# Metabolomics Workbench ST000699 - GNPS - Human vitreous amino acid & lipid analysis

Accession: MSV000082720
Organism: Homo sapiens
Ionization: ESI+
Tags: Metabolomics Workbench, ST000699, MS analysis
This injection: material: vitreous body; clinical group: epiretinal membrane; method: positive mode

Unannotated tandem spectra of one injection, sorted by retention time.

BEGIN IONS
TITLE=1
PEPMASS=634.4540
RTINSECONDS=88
634.4540 999
617.4194 212
617.3206 57
291.2377 48
247.2015 36
133.0866 33
273.2181 27
177.1107 23
88.1135 20
89.0579 16
632.4025 16
335.2648 16
574.3132 16
165.0879 11
291.2454 11
617.3821 11
265.1612 11
491.2767 10
127.1486 7
221.1417 6
END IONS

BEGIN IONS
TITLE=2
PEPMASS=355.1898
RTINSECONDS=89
273.1796 999
355.1943 807
159.1153 665
133.0641 224
221.1136 204
155.1488 142
59.0640 119
205.1277 98
71.0869 96
107.0845 95
119.0852 75
256.1983 73
END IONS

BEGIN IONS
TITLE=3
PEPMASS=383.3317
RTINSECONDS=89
383.3301 999
322.9939 80
130.9402 71
325.2818 56
119.0849 55
282.1327 45
81.0687 42
339.0090 33
260.9574 29
79.0557 28
59.0630 27
323.1665 24
299.2344 23
249.1486 21
135.0818 21
342.1711 16
341.7900 16
282.1503 15
119.1002 15
236.9673 14
57.0369 13
69.0701 11
END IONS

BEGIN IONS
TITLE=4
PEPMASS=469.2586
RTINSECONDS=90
469.2592 999
119.0871 982
349.1663 722
133.0608 130
59.0621 127
367.1808 110
409.2421 103
263.1338 93
85.0344 88
157.1027 80
409.1736 52
83.0529 35
135.0835 30
END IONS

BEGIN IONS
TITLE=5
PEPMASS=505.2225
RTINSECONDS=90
505.2205 999
59.0638 397
456.2502 43
449.0916 43
193.0415 42
END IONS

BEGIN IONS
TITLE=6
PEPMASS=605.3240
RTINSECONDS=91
605.3183 999
425.1501 118
59.0629 55
563.2748 26
443.1648 23
59.0714 18
59.0677 16
485.1989 12
END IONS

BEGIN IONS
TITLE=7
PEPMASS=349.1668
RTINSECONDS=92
267.1676 999
267.1481 536
285.1750 457
286.9369 229
273.1997 149
128.9494 102
END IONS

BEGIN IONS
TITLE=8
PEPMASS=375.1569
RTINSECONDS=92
375.1611 999
157.1002 713
173.0560 655
142.0784 544
225.0858 309
256.9629 296
129.0718 204
133.0655 150
141.0673 128
157.1183 93
274.1734 82
274.9674 62
274.9773 62
315.9925 44
229.9270 38
END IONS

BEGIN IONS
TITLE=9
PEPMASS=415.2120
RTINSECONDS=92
415.2086 999
119.0855 752
271.1523 185
256.9581 173
272.1566 155
398.3070 140
398.2921 122
281.1296 63
88.1144 53
295.1156 48
274.9790 47
135.0797 44
134.0914 44
133.0654 43
121.0637 41
165.0884 36
341.2086 35
71.0863 32
85.1029 26
END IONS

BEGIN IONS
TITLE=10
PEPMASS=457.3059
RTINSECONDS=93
59.0632 999
198.9990 755
338.9693 739
457.3066 381
59.0720 206
440.2602 187
157.1391 112
END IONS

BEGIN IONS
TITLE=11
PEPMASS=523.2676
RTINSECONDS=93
523.2650 999
437.1902 221
491.2351 137
303.1131 40
506.1727 24
437.2197 13
505.2202 7
END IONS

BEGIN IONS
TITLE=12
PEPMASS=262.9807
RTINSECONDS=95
104.9930 999
262.9769 970
143.0195 294
143.0504 107
102.9682 91
119.0878 73
180.9796 58
162.0015 57
END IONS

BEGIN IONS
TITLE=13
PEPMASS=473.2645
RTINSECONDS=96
473.2617 999
59.0624 312
354.1982 20
END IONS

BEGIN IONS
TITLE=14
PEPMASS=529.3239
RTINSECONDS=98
529.3271 999
59.0615 225
469.1782 145
396.9823 133
362.9755 64
409.2361 34
END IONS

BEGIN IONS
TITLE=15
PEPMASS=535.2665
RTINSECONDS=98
535.2693 999
59.0630 203
414.9504 76
256.9652 56
432.9726 39
274.9783 39
307.1073 16
229.0032 14
END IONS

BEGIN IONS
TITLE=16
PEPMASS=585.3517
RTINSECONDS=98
585.3482 999
59.0620 230
59.0743 132
525.1750 131
113.0964 106
561.3849 101
553.2393 67
561.4107 34
483.1770 31
473.2606 31
END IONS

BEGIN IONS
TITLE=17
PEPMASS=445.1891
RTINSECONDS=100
445.1887 999
389.1239 312
257.0293 90
271.2024 87
296.9943 57
223.0539 49
147.1145 40
297.0034 34
243.1823 21
57.0751 20
159.0832 17
147.0221 16
85.0630 12
335.1758 12
333.0630 12
287.2025 11
241.0686 10
223.0381 10
215.1439 10
END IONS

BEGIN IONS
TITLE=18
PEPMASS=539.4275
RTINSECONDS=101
497.0875 999
503.4113 629
521.4275 589
539.4252 325
433.1118 175
415.2103 171
263.2313 91
88.1129 79
END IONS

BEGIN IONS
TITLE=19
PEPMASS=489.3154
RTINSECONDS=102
489.3201 999
328.2553 359
327.2541 195
472.2743 110
416.2111 96
119.0843 50
120.0881 45
300.2202 37
135.0849 21
299.2220 21
281.1403 19
128.1140 18
415.2140 18
57.0733 15
384.3198 14
127.1108 14
355.2833 14
300.2390 13
356.2878 12
403.1701 12
END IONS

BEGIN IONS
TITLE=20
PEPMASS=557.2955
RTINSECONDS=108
499.1986 999
119.0858 405
421.2058 369
496.9533 352
457.1527 329
219.1729 216
59.0634 184
439.1775 172
414.9679 171
522.4174 146
356.0669 136
412.1312 113
497.2156 107
372.0960 77
540.1577 74
356.9850 60
355.0649 60
338.9739 59
282.0583 54
223.0667 48
372.2288 46
256.9617 38
END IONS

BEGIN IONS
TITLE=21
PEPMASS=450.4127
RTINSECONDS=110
88.1130 999
433.1459 688
433.1657 505
450.4182 505
239.1495 259
147.1115 51
END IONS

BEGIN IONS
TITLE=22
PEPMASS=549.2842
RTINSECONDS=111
549.2845 999
437.1879 161
59.0632 121
435.1648 25
490.2364 11
489.2697 8
451.1989 8
437.2213 8
END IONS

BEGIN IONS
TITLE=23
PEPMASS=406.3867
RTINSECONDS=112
88.1140 999
406.3900 566
223.0600 240
389.3385 158
389.1037 158
389.2344 119
371.2322 116
149.0436 49
245.1420 31
END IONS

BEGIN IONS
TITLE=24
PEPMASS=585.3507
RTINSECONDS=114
585.3575 999
59.0631 228
171.1504 124
113.0958 79
529.0983 67
437.1909 47
197.1987 13
361.2418 8
END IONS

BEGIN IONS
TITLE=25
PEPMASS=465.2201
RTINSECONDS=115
235.1480 999
331.1438 502
237.1633 330
465.2199 314
220.1240 256
281.1077 121
119.0862 115
225.0692 97
313.1381 90
197.0716 88
259.0110 75
223.1449 74
131.0874 69
299.1184 61
213.0536 56
249.1644 47
222.1402 42
167.0612 41
165.0452 40
208.1416 39
405.0032 36
145.1013 36
END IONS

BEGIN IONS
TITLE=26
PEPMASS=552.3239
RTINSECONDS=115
552.3204 999
88.1125 823
535.3112 342
237.1602 114
496.2820 82
119.0919 81
90.0381 53
END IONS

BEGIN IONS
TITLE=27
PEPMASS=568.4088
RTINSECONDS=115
510.3541 999
568.4042 117
184.0730 100
492.3439 51
END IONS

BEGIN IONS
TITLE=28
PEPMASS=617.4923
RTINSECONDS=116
617.4896 999
418.2614 130
417.2632 104
600.4549 94
532.3287 88
416.2497 58
134.0894 53
473.2578 46
452.2178 42
133.0873 40
496.9597 33
177.1062 30
615.4932 25
179.1149 20
615.3583 18
548.2905 17
135.0893 17
90.0623 14
178.1162 13
175.1152 13
91.0634 12
89.0615 11
END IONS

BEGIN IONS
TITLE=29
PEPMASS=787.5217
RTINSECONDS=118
532.3376 999
533.3391 374
787.5136 277
473.2624 231
474.2701 88
457.1474 57
624.1796 48
727.2668 39
727.2980 39
END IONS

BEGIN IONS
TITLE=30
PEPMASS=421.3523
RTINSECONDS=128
239.1495 999
338.9703 404
257.0022 350
133.0824 187
214.9553 134
151.1005 90
256.9682 88
195.1354 77
239.1745 57
301.0022 32
END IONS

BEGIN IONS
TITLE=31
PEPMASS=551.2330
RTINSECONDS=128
534.2850 999
119.0852 247
533.2169 226
120.0891 220
551.2335 151
417.1572 82
400.2128 72
265.1332 65
533.2828 62
121.0914 53
133.0653 48
477.1513 44
134.0658 40
399.2016 37
414.1774 36
264.1292 33
413.1890 30
END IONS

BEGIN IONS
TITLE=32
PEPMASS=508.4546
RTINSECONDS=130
491.2214 999
435.1599 933
379.0967 619
378.0943 441
434.1561 340
323.0327 189
322.0348 173
377.0908 124
337.1827 112
321.0289 98
88.1125 86
147.0188 48
148.0226 48
336.1745 41
335.1723 39
433.7743 39
224.0565 31
433.1513 31
END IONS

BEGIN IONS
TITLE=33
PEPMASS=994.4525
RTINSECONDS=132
489.2161 999
433.1525 535
994.4543 362
506.2385 286
865.3049 226
377.0913 194
977.4268 80
921.3477 79
977.4522 56
506.2610 42
END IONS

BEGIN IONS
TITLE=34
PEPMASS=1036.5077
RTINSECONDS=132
531.2733 999
548.2986 425
1036.5040 325
397.2015 56
119.0850 35
END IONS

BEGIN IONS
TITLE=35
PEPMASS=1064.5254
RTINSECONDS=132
576.3290 999
531.2761 168
1064.5254 110
551.4408 80
575.3482 68
556.2536 67
1004.6339 54
552.4332 53
533.3200 39
531.2514 39
END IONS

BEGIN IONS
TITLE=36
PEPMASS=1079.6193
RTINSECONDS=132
531.2741 999
532.2778 950
549.3031 402
548.2999 392
397.2004 76
119.0856 51
398.2050 41
411.1797 40
END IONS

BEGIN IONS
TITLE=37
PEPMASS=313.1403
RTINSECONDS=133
295.1916 999
149.0229 224
91.0550 203
313.1388 108
205.0844 82
56.9703 34
END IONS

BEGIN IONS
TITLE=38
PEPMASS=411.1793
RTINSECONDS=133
411.1736 999
133.0645 750
310.1708 563
328.1777 360
351.1962 196
308.1526 159
215.1056 106
134.0596 63
105.0744 37
END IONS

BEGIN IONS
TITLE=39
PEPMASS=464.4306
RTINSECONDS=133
88.1141 999
171.1390 415
447.3675 298
431.0735 121
447.1699 93
411.3248 89
88.0782 55
END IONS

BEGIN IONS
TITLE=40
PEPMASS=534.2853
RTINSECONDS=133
534.2810 999
119.0849 314
237.1652 167
474.1693 162
120.0875 120
517.3401 108
433.1474 90
135.0739 79
238.1622 73
133.0628 54
433.1664 42
236.1513 42
417.1386 41
135.0853 39
200.1166 38
474.2530 29
439.1339 28
309.1357 24
134.0645 24
134.0760 24
121.0879 22
120.0941 22
END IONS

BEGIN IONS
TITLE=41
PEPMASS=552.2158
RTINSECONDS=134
511.1936 999
455.1342 524
473.1418 70
534.2186 53
535.2928 48
529.2144 43
119.0842 38
511.2669 37
295.1992 32
END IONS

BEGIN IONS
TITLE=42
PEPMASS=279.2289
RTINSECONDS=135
98.9761 999
149.0235 952
158.9964 621
201.0466 555
279.2302 372
159.0331 209
177.0083 168
173.0503 133
219.0514 128
205.0877 116
219.0154 103
177.0429 73
116.9875 58
183.0362 41
219.0861 38
121.0345 37
99.0259 30
END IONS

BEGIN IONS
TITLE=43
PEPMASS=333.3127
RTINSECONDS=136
151.0961 999
89.0618 240
107.0828 105
316.1421 60
END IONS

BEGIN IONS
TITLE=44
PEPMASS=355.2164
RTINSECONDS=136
295.1942 999
313.2051 355
355.2137 71
296.1981 41
END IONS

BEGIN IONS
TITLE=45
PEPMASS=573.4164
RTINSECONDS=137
573.4149 999
453.1786 524
471.1905 248
384.3223 83
532.1675 73
513.1918 45
317.1827 44
383.3137 34
469.1222 33
513.3396 30
355.2803 21
513.2374 20
439.1473 18
END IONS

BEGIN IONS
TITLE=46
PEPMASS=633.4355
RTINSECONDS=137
573.4132 999
591.4214 232
377.1985 136
355.2814 101
592.4482 40
395.2063 40
574.4189 37
471.1823 30
END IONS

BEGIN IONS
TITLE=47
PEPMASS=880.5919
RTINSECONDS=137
531.2725 999
548.3002 464
880.5966 173
350.3268 140
333.2928 66
397.2085 59
119.0862 56
151.0955 55
END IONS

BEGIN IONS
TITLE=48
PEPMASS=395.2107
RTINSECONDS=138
378.3250 999
313.1689 500
195.1226 463
354.2384 429
295.1998 364
313.2411 360
395.2129 270
335.1799 248
89.0612 224
354.1964 213
196.1257 190
377.2437 176
313.2118 160
295.1884 155
331.1862 123
185.0139 123
90.0617 107
126.9753 102
173.0097 59
377.3266 44
END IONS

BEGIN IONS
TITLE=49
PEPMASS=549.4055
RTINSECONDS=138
532.2765 999
119.0861 233
549.4131 229
120.0888 94
398.2051 73
263.1274 52
133.0656 49
264.1290 46
412.1830 45
397.1989 37
END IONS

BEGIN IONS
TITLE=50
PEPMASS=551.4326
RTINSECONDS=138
534.2906 999
295.1935 676
551.4293 455
119.0870 293
313.2043 202
238.1678 187
120.0891 113
237.1615 103
133.0641 96
400.2160 92
533.2805 87
280.1272 72
236.1523 71
414.1954 68
439.1371 67
298.1363 62
310.1309 60
309.1253 57
310.1485 38
279.1199 36
533.2220 33
235.1455 33
END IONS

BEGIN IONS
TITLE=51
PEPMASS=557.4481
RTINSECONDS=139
301.2109 999
557.4506 160
437.1980 37
END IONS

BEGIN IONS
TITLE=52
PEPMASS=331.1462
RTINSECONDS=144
331.1469 999
220.1242 799
235.1487 692
236.1177 142
205.0998 132
314.1457 113
251.1418 103
150.0263 85
281.1070 85
91.0564 75
237.1643 75
149.0231 71
313.1367 70
225.0680 64
241.1806 61
271.9348 54
299.1220 46
147.0795 45
119.0846 42
236.1517 40
92.0563 39
131.0884 33
END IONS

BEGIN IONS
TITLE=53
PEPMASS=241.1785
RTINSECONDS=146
98.9759 999
140.0018 310
158.9962 222
180.9759 169
241.1787 82
185.1213 72
158.0146 67
200.0218 65
116.9900 64
159.0321 59
121.1047 57
177.0084 54
139.1100 43
181.0232 43
198.9908 36
54.9907 34
95.0891 33
END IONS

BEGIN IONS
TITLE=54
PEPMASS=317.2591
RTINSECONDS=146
256.9631 999
317.2591 614
187.1240 343
243.1925 300
186.1205 286
261.1925 254
257.2659 252
185.1204 178
139.1100 165
242.1833 150
230.2396 133
140.1123 103
174.9379 92
274.9765 87
274.9884 87
97.1012 69
149.0943 64
93.0725 51
79.0561 47
121.1011 38
END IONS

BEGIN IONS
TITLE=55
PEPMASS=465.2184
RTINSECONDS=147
331.1458 999
235.1476 898
220.1227 360
237.1620 295
223.1461 232
465.2181 211
225.0744 171
281.1052 97
197.0748 90
313.1341 87
119.0851 62
421.0116 50
357.0432 46
448.0857 39
299.1150 32
END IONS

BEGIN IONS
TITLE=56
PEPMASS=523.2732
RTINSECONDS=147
523.2712 999
59.0641 246
403.1947 131
331.1356 68
418.9147 38
235.1460 29
220.1148 28
463.0963 20
420.9117 19
END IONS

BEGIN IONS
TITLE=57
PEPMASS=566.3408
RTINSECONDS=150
510.3544 999
184.0733 257
455.1330 232
566.3373 192
525.2172 133
492.3383 86
102.1277 76
104.1083 48
END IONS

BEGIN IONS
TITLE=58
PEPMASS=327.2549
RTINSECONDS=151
327.2534 999
215.0199 97
309.2101 79
233.0339 78
228.0956 60
310.3022 58
153.0783 51
98.9812 47
152.0610 42
127.1103 40
59.0653 38
57.0742 34
77.0417 33
229.1276 25
251.0507 22
151.0529 20
250.9936 13
109.0973 13
183.1143 11
220.8847 10
233.0549 6
215.0696 6
END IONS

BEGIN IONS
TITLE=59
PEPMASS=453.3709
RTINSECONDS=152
239.1485 999
240.1523 722
436.3705 582
133.0862 271
89.0610 204
134.0891 95
177.1112 57
90.0639 40
END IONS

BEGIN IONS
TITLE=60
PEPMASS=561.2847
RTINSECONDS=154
561.2862 999
455.1548 106
59.0635 65
455.1819 53
59.0738 19
END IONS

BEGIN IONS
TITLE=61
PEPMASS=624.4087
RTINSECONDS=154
624.4083 999
59.0633 268
564.1841 86
465.1759 63
564.1996 52
463.3802 47
607.2527 36
583.2449 18
END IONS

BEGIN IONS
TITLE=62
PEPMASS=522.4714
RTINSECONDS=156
522.4728 999
88.1131 259
505.4233 166
378.0943 86
505.2107 67
57.0731 56
349.2330 55
355.2737 28
327.2570 27
END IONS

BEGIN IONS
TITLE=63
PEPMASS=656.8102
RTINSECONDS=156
639.3103 999
583.2467 410
637.3043 403
581.2423 147
582.2416 112
656.8081 97
527.1844 92
654.3309 60
525.1757 41
526.1833 40
END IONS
